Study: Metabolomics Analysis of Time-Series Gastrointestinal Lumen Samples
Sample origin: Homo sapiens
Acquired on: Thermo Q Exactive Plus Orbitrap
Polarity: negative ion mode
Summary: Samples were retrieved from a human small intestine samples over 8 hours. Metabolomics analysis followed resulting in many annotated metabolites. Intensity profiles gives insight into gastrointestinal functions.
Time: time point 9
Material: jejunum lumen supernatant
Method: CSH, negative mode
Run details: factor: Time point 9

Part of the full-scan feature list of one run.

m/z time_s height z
212.017 452 1.5e6 -
141.015 453 1.3e7 -
127.000 454 1.7e6 -
212.020 456 1.2e6 -
127.000 458 1.8e6 -
141.015 461 1.5e7 -
212.128 461 1.1e6 -
214.080 463 8.5e5 -
141.015 466 1.4e7 -
127.000 467 1.9e6 -
212.131 469 1.5e6 -
141.015 469 1.5e7 -
127.000 472 1.8e6 -
212.015 473 1.4e6 -
141.015 474 1.6e7 -
127.000 475 2.1e6 -
212.018 475 1.5e6 1
212.133 476 1.2e6 -
141.015 480 1.6e7 -
212.019 482 1.4e6 -
127.000 482 1.8e6 -
212.064 484 1.6e6 -
127.000 485 2.4e6 -
212.132 487 1.2e6 1
212.130 487 1.5e6 1
141.015 489 1.8e7 -
141.015 494 2.0e7 -
212.020 495 1.3e6 -
127.000 496 2.2e6 -
212.016 498 1.5e6 -
212.133 501 1.3e6 -
141.015 502 1.9e7 -
212.020 502 1.3e6 -
214.080 505 8.7e5 -
141.015 505 1.9e7 -
212.020 506 1.1e6 -
127.000 507 2.5e6 -
212.131 507 1.5e6 -
212.020 510 1.3e6 -
127.000 510 2.5e6 -
